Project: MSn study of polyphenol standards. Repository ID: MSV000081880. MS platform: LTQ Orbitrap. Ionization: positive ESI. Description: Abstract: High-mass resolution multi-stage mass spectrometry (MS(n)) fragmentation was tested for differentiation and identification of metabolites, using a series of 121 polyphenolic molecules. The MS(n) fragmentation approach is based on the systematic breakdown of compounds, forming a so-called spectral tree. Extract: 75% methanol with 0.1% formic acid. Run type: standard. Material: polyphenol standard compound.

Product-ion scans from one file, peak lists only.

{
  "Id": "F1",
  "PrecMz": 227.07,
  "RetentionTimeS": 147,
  "MZ": [115.0533,128.0609,129.0688,143.0843,153.0686,154.0766,155.0842,171.0789,181.0632,184.0504,199.0738,209.0580,212.0452,227.0685],
  "ab": [145,601,320,430,784,176,537,677,254,407,566,139,622,999]
}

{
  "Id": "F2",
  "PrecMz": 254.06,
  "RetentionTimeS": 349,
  "MZ": [150.0299,181.0633,199.0738,226.0608,227.0686],
  "ab": [40,47,78,134,999]
}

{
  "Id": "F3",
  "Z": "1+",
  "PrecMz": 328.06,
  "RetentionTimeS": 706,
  "MZ": [195.0270,273.0735,283.0577,286.0449,298.0447,299.0482,300.0604,301.0682,312.0238,314.0395],
  "ab": [99,103,92,52,502,53,999,583,165,536]
}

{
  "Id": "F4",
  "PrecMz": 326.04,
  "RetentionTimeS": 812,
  "MZ": [269.0786,297.0734,298.0448,298.0810,310.0445,311.0160],
  "ab": [60,247,999,242,194,53]
}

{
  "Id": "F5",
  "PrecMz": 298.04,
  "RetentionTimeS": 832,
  "MZ": [193.0116,214.0608,241.0478,255.0270,255.0631,269.0424,269.0788,270.0503,270.0866,282.0502,283.0215,283.0579],
  "ab": [446,117,46,69,67,144,174,90,155,631,999,313]
}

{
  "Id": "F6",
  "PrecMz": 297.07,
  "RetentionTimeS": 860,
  "MZ": [193.0115,214.0607,241.0477,255.0268,255.0632,269.0423,269.0787,270.0501,270.0866,282.0500,283.0214,283.0578],
  "ab": [447,116,46,66,62,148,173,94,162,630,999,322]
}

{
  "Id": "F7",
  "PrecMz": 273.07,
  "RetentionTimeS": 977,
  "MZ": [167.0324,201.0529,229.0477,243.0631,257.0423,271.0580],
  "ab": [105,60,65,999,619,52]
}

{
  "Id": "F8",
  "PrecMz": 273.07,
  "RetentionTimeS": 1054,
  "MZ": [167.0325,201.0530,229.0477,243.0632,257.0424,271.0580],
  "ab": [106,61,69,999,613,55]
}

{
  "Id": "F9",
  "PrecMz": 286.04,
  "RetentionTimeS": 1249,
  "MZ": [178.9959,181.0114,229.0479,230.0557,240.0397,243.0630,255.0269,256.0348,257.0427,257.0789,258.0502,284.0289],
  "ab": [229,64,85,73,56,58,48,132,186,42,999,66]
}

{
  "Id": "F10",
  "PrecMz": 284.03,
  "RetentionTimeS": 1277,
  "MZ": [177.0166,178.9960,186.0294,197.0071,200.0451,214.0236,216.0398,227.0314,228.0399,242.0201,255.0269,256.0348,270.0504,284.0296],
  "ab": [49,999,46,40,76,68,164,49,175,52,230,266,57,205]
}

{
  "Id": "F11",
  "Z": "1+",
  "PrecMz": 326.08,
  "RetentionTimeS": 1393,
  "MZ": [269.0784,270.0864,280.0707,297.0733,298.0446,298.0810,310.0444,311.0523,312.0237,312.0601],
  "ab": [121,53,44,907,79,716,999,76,91,142]
}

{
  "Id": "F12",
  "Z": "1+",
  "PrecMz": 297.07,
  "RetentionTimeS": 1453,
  "MZ": [251.0679,252.0757,255.0628,269.0783,270.0862,281.0782,282.0497,283.0576,297.0731],
  "ab": [53,65,50,243,310,44,999,244,44]
}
